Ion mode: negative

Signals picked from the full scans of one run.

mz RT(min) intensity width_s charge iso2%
644.164 1.23 1.9e1 4 - -
666.041 1.23 1.6e1 5 - -
145.017 1.23 1.2e1 7 - -
401.957 1.23 4.9e1 6 - -
176.028 1.23 2.2e1 8 - -
802.010 1.23 9.1e0 5 - -
567.069 1.23 7.1e0 3 - -
341.117 1.24 5.1e1 4 - -
330.039 1.24 1.4e1 6 - -
661.896 1.24 8.1e0 5 - -
361.989 1.26 1.6e1 2 - -
700.954 1.26 7.1e0 4 - -
261.080 1.27 8.1e0 3 - -
457.958 1.28 2.2e1 3 - -
455.972 1.29 7.1e0 5 - -
297.119 1.30 6.0e1 3 - -
407.008 1.30 2.2e1 3 - -
101.026 1.30 1.0e1 6 - -
503.168 1.31 5.1e1 3 1 -
520.948 1.31 5.0e1 5 - -
152.900 1.31 2.6e1 8 - -
769.063 1.31 1.7e1 4 - -
506.001 1.31 1.2e1 4 - -
341.114 1.32 3.3e1 14 1 -
457.966 1.32 3.1e1 2 - -
345.915 1.32 1.7e1 3 - -
536.991 1.32 1.7e1 5 - -
183.015 1.32 1.6e1 9 - -
360.989 1.33 2.4e1 3 - -
620.023 1.33 2.2e1 8 - -
116.930 1.33 1.4e1 5 - -
438.494 1.33 7.2e0 4 - -
571.975 1.34 5.9e1 5 - -
911.053 1.34 5.7e1 4 - -
103.923 1.34 9.1e0 5 - -
440.042 1.34 3.8e1 7 - -
912.032 1.34 2.7e1 5 - -
604.055 1.35 1.3e1 4 - -
133.016 1.35 9.6e0 4 - -
913.063 1.36 2.3e1 4 - -
142.999 1.36 1.4e1 5 - -
183.019 1.36 1.3e1 14 - -
112.991 1.38 8.5e0 3 - -
835.996 1.38 8.1e0 5 - -
781.080 1.39 7.3e1 3 - -
673.083 1.40 1.7e1 3 - -
586.928 1.40 1.3e1 6 - -
330.036 1.40 3.9e1 7 - -
137.008 1.40 3.6e1 3 - -
381.996 1.40 1.8e1 4 - -
145.068 1.40 1.5e1 4 - -
242.082 1.40 1.3e1 4 - -
377.115 1.40 7.5e0 4 - -
346.034 1.41 5.1e1 4 - -
358.010 1.41 2.5e1 7 - -
913.280 1.41 2.2e1 5 - -
232.954 1.41 1.0e1 5 - -
444.989 1.41 6.1e0 3 - -
704.036 1.42 3.9e1 7 - -
689.073 1.42 3.9e1 3 - -
819.021 1.42 3.4e1 5 - -
230.962 1.42 2.4e1 7 - -
662.088 1.42 2.3e1 2 - -
185.056 1.42 1.2e1 4 - -
426.033 1.42 1.2e1 6 - -
102.952 1.42 9.1e0 7 - -
565.054 1.43 5.7e1 8 - -
803.017 1.43 3.4e1 4 - -
706.046 1.43 3.2e1 4 - -
803.989 1.43 1.9e1 5 - -
479.966 1.43 1.6e1 5 - -
146.048 1.43 1.5e1 8 - -
745.117 1.43 1.0e1 4 - -
404.048 1.44 7.0e1 6 - -
328.060 1.44 4.3e1 3 - -
354.997 1.44 2.3e1 5 - -
160.011 1.45 4.9e1 8 - -
442.005 1.45 4.5e1 8 - -
671.078 1.45 2.2e1 3 - -
274.107 1.45 2.1e1 4 - -
197.064 1.45 1.4e1 4 - -
1106.153 1.45 9.1e0 4 - -
743.128 1.45 5.5e1 7 - -
354.067 1.45 4.7e1 5 - -
1105.132 1.45 1.6e1 5 - -
699.068 1.45 1.3e1 6 - -
879.059 1.45 1.2e1 6 - -
228.102 1.45 1.2e1 6 - -
166.105 1.45 1.2e1 7 - -
494.921 1.45 9.1e0 3 - -
847.138 1.46 3.8e1 4 - -
177.040 1.46 2.6e1 5 - -
437.777 1.46 2.1e1 3 - -
256.093 1.46 1.5e1 3 - -
397.961 1.46 1.3e1 4 - -
719.982 1.46 1.3e1 3 - -
541.057 1.47 6.1e1 4 - -
662.096 1.47 3.0e1 5 - -
135.057 1.47 1.7e1 5 - -
310.047 1.47 1.6e1 5 - -
620.045 1.47 1.3e1 4 - -
835.002 1.48 1.4e1 4 - -
638.062 1.49 2.2e1 4 - -
796.040 1.50 6.8e1 6 1 -
1099.162 1.50 5.2e1 8 - -
565.040 1.50 4.1e1 5 - -
421.007 1.50 1.3e1 4 - -
524.936 1.51 1.1e1 4 - -
894.018 1.51 3.2e1 4 - -
143.001 1.51 2.3e1 4 - -
103.924 1.51 1.2e1 4 - -
311.948 1.52 3.1e1 4 - -
290.998 1.54 1.8e1 4 - -
1182.176 1.55 3.5e1 5 - -
440.390 1.55 2.0e1 4 - -
920.162 1.56 9.8e0 4 - -
530.971 1.56 3.1e1 6 - -
694.990 1.56 2.3e1 2 - -
518.012 1.56 1.8e1 2 - -
609.931 1.56 1.2e1 6 - -
103.920 1.56 8.1e0 4 - -
345.919 1.57 5.6e1 4 - -
565.050 1.57 4.1e1 4 - -
573.948 1.57 3.9e1 4 - -
1048.223 1.57 1.7e1 3 - -
555.990 1.57 1.7e1 6 - -
438.261 1.58 4.0e1 4 - -
899.055 1.58 3.6e1 6 - -
295.973 1.58 1.6e1 5 - -
493.963 1.58 1.4e1 4 - -
1351.103 1.58 1.3e1 3 - -
441.060 1.59 5.9e1 6 - -
478.015 1.59 4.1e1 5 - -
680.975 1.59 3.4e1 7 - -
1388.051 1.59 3.2e1 7 - -
1061.937 1.59 2.2e1 4 - -
441.565 1.59 1.3e1 4 - -
931.988 1.59 9.3e0 8 - -
506.972 1.60 5.5e1 6 - -
506.013 1.60 4.2e1 4 - -
557.965 1.60 3.8e1 7 - -
1368.068 1.60 3.1e1 3 - -
588.924 1.60 2.5e1 6 - -
976.214 1.60 1.8e1 4 - -
1390.057 1.60 1.5e1 6 - -
1335.121 1.60 1.4e1 7 - -
384.776 1.60 1.3e1 2 - -
111.014 1.60 1.1e1 4 - -
1023.987 1.61 6.7e1 4 1 -
437.798 1.61 6.2e1 9 - -
1024.973 1.61 4.6e1 5 - -
1386.069 1.61 3.6e1 6 - -
137.009 1.61 3.4e1 4 - -
1026.978 1.61 3.2e1 6 - -
1801.117 1.61 2.1e1 3 - -
1367.087 1.62 5.5e1 3 - -
290.989 1.62 4.9e1 4 - -
178.022 1.62 4.6e1 5 - -
876.104 1.62 4.0e1 7 - -
963.971 1.62 3.8e1 6 - -
924.005 1.62 3.5e1 7 - -
152.901 1.62 2.7e1 15 - -
408.999 1.62 2.4e1 4 - -
1349.094 1.62 2.4e1 6 - -
953.059 1.62 1.2e1 3 - -
534.027 1.62 1.1e1 6 - -
437.252 1.62 4.6e1 4 - -
931.012 1.62 3.0e1 6 - -
563.929 1.62 2.6e1 7 - -
624.886 1.62 2.4e1 7 - -
1334.119 1.62 2.4e1 5 - -
434.022 1.62 1.8e1 4 - -
183.016 1.62 1.2e1 5 - -
196.891 1.62 1.1e1 7 - -
444.885 1.62 5.2e0 5 - -
421.025 1.63 6.0e1 5 - -
1350.103 1.63 3.2e1 4 - -
1025.965 1.63 3.2e1 5 - -
491.972 1.63 2.3e1 4 - -
490.958 1.63 1.8e1 4 - -
489.975 1.63 1.6e1 5 - -
423.017 1.63 1.3e1 5 - -
551.942 1.63 1.3e1 4 - -
128.033 1.63 1.0e1 4 - -
1048.198 1.64 2.3e1 4 - -
168.893 1.64 1.7e1 4 - -
1064.997 1.65 1.1e1 5 - -
607.976 1.66 2.0e1 5 - -
573.956 1.67 2.8e1 4 - -
688.927 1.67 2.7e1 5 - -
537.961 1.67 7.9e0 3 - -
627.978 1.68 1.2e1 2 - -
170.939 1.68 1.2e1 4 - -
115.007 1.69 2.8e1 6 - -
606.968 1.69 2.2e1 5 - -
132.875 1.69 5.1e0 3 - -
612.130 1.70 8.1e0 4 - -
221.895 1.71 1.7e1 3 - -
355.878 1.71 1.6e1 3 - -
265.890 1.71 1.0e1 4 - -
170.945 1.72 1.5e1 6 - -
126.948 1.73 2.2e1 6 - -
202.991 1.73 5.6e0 5 - -
306.079 1.73 2.0e1 6 - -
126.953 1.73 1.7e1 4 - -
159.895 1.74 9.1e0 8 - -
620.027 1.76 1.5e1 4 - -
665.074 1.76 1.1e1 5 - -
162.901 1.76 9.2e0 5 - -
439.037 1.77 2.6e1 5 - -
631.174 1.78 4.7e1 3 - -
102.059 1.78 9.8e0 3 - -
143.047 1.78 6.1e0 3 - -
183.019 1.78 1.5e1 10 - -
160.895 1.78 1.1e1 7 - -
421.110 1.78 7.3e0 4 - -
566.057 1.79 1.0e1 4 - -
152.904 1.79 1.0e1 3 - -
137.012 1.80 5.5e1 35 - -
122.896 1.80 8.1e0 5 - -
103.923 1.82 1.1e1 5 - -
170.051 1.82 7.1e0 4 - -
312.114 1.83 5.0e1 3 - -
1045.312 1.83 3.5e1 3 - -
629.190 1.84 1.2e1 5 - -
481.000 1.84 9.5e0 5 - -
134.988 1.84 6.1e0 8 - -
121.000 1.84 1.4e1 4 - -
103.918 1.84 7.1e0 6 - -
935.294 1.85 4.9e1 3 1 -
352.013 1.85 4.1e1 4 - -
331.955 1.85 2.9e1 4 - -
791.263 1.85 1.9e1 4 - -
357.974 1.86 3.5e1 3 - -
390.062 1.86 3.3e1 6 - -
308.024 1.86 2.4e1 3 - -
383.118 1.86 2.2e1 3 - -
1403.483 1.86 1.3e1 4 - -
309.123 1.87 4.6e1 4 - -
682.137 1.87 9.6e0 5 - -
764.211 1.88 7.2e1 5 - -
180.070 1.89 7.2e1 4 - -
306.081 1.89 4.5e1 5 - -
709.119 1.89 4.3e1 5 - -
666.062 1.89 3.8e1 4 - -
612.766 1.89 1.0e1 4 - -
113.026 1.89 7.1e0 5 - -
649.099 1.89 6.5e1 5 - -
631.172 1.89 6.2e1 2 - -
344.047 1.89 4.9e1 3 - -
791.244 1.90 2.3e1 5 - -
152.897 1.90 1.0e1 3 - -
568.078 1.91 1.4e1 4 - -
669.174 1.91 1.0e1 5 - -
326.113 1.92 5.9e1 4 - -
116.934 1.92 1.5e1 10 - -
330.126 1.92 1.4e1 5 - -
514.147 1.93 4.5e1 6 - -
779.220 1.93 3.3e1 5 - -
1242.381 1.93 3.0e1 5 - -
1097.335 1.93 1.3e1 3 - -
102.952 1.93 1.2e1 16 - -
337.057 1.93 9.1e0 3 - -
162.904 1.94 7.1e0 5 - -
540.044 1.94 1.4e1 5 - -
709.097 1.94 9.4e0 5 - -
911.247 1.95 7.3e1 5 - -
730.111 1.96 1.3e1 7 - -
130.090 1.97 3.4e1 3 - -
341.114 1.97 2.2e1 4 - -
517.183 1.98 9.1e0 4 - -
161.043 1.99 1.9e1 4 - -
1059.331 1.99 1.1e1 3 - -
1547.490 2.00 1.9e1 8 - -
102.948 2.00 1.4e1 4 - -
954.027 2.00 3.6e1 4 - -
520.993 2.00 2.7e1 3 - -
903.142 2.00 2.6e1 3 - -
161.046 2.00 2.5e1 7 - -
453.248 2.00 2.1e1 4 - -
295.104 2.00 2.0e1 4 - -
453.480 2.00 1.3e1 3 - -
450.737 2.00 1.2e1 4 - -
565.056 2.01 2.3e1 5 - -
1160.857 2.03 2.2e1 5 - -
941.310 2.04 5.4e1 2 - -
133.053 2.04 4.8e1 3 - -
1313.400 2.04 2.3e1 3 2 -
178.054 2.04 9.9e0 3 - -
103.918 2.04 8.6e0 3 - -
442.045 2.04 7.1e0 3 - -
738.110 2.05 1.2e1 3 - -
130.089 2.06 4.2e1 4 - -
1466.950 2.06 2.7e1 5 - -
103.925 2.08 1.4e1 4 - -
1621.027 2.08 1.1e1 4 - -
152.903 2.08 1.1e1 4 - -
113.027 2.09 1.8e1 12 - -
777.246 2.09 1.0e1 3 - -
343.110 2.09 5.8e0 4 - -
1620.485 2.10 2.6e1 4 - -
1079.823 2.10 2.5e1 4 - -
1233.385 2.10 1.6e1 7 - -
1241.363 2.10 1.3e1 3 - -
150.912 2.10 6.1e0 4 - -
146.940 2.11 1.1e1 5 - -
162.898 2.11 1.0e1 4 - -
1232.865 2.11 2.4e1 4 - -
1385.912 2.11 2.0e1 4 - -
134.988 2.11 6.1e0 6 - -
161.047 2.12 3.5e1 4 - -
373.105 2.12 1.9e1 3 - -
1692.544 2.12 1.4e1 3 - -
1468.008 2.12 8.1e0 3 - -
1151.827 2.12 6.6e0 4 - -
1385.935 2.13 2.0e1 6 2 -
1926.118 2.13 1.0e1 3 - -
422.037 2.14 1.1e1 6 - -
1693.003 2.15 1.3e1 4 - -
777.228 2.16 3.7e1 3 - -
1692.030 2.16 1.5e1 3 - -
102.949 2.17 1.7e1 9 - -
162.990 2.17 9.1e0 2 - -
1079.337 2.17 9.0e0 3 - -
329.092 2.18 1.9e1 4 - -
612.137 2.20 1.8e1 10 - -
113.029 2.20 1.5e1 4 - -
396.038 2.21 5.0e1 2 - -
521.181 2.22 5.1e1 2 - -
832.170 2.22 1.6e1 2 - -
101.025 2.22 1.2e1 4 - -
367.082 2.22 1.1e1 5 - -
206.977 2.22 9.6e0 5 - -
147.061 2.22 7.1e0 2 - -
183.013 2.22 1.3e1 6 - -
1538.975 2.22 9.1e0 3 - -
115.924 2.24 9.1e0 3 - -
1561.502 2.25 9.1e0 3 - -
1167.852 2.26 1.2e1 5 - -
116.931 2.27 2.2e1 29 - -
1321.384 2.27 1.0e1 6 - -
1473.464 2.27 1.0e1 4 - -
162.985 2.27 1.0e1 10 - -
436.046 2.28 5.2e1 5 - -
362.036 2.28 3.3e1 4 - -
665.092 2.28 1.0e1 5 - -
565.055 2.29 1.5e1 5 - -
1255.370 2.29 1.5e1 6 - -
206.981 2.29 1.2e1 4 - -
1779.562 2.29 6.2e0 4 - -
309.119 2.30 5.3e1 3 - -
1255.402 2.30 2.2e1 5 - -
326.117 2.30 1.9e1 5 - -
1780.603 2.30 7.1e0 4 - -
590.034 2.32 6.3e1 3 - -
592.025 2.32 2.2e1 3 - -
589.024 2.33 5.3e1 4 - -
522.048 2.33 2.4e1 4 - -
1392.448 2.33 8.1e0 5 - -
173.877 2.33 7.9e0 4 - -
161.048 2.33 2.6e1 5 - -
147.066 2.33 1.7e1 3 - -
354.132 2.33 6.1e0 4 - -
1086.838 2.34 1.3e1 3 - -
1073.327 2.34 6.1e0 3 - -
1781.066 2.34 5.1e0 5 - -
819.277 2.35 1.2e1 3 - -
137.012 2.36 5.8e1 75 - -
341.105 2.36 1.7e1 7 - -
301.090 2.37 2.1e1 3 - -
420.087 2.38 4.5e1 3 - -
450.050 2.38 1.0e1 6 - -
103.921 2.38 7.4e0 6 - -
117.931 2.38 5.1e0 6 - -
152.903 2.39 1.7e1 4 - -
178.980 2.39 6.4e0 4 - -
163.042 2.40 5.1e1 3 - -
313.097 2.42 1.3e1 3 - -
283.054 2.43 1.2e1 4 - -
102.952 2.44 2.4e1 3 - -
625.100 2.44 1.4e1 3 - -
112.985 2.44 6.5e0 5 - -
357.095 2.44 1.7e1 2 - -
160.895 2.44 7.1e0 4 - -
161.047 2.46 3.9e1 4 - -
611.156 2.46 2.5e1 5 - -
113.027 2.46 1.7e1 4 - -
161.048 2.47 4.2e1 4 - -
443.018 2.47 2.6e1 2 - -
611.139 2.47 2.1e1 12 - -
183.018 2.47 1.8e1 8 - -
136.043 2.47 8.3e0 3 - -
101.025 2.48 1.1e1 5 - -
468.017 2.49 4.4e1 4 - -
103.924 2.49 1.1e1 9 - -
449.987 2.49 1.0e1 4 - -
305.073 2.49 9.1e0 4 - -
102.952 2.50 2.1e1 2 - -
183.020 2.52 1.9e1 4 - -
263.869 2.52 7.1e0 4 - -
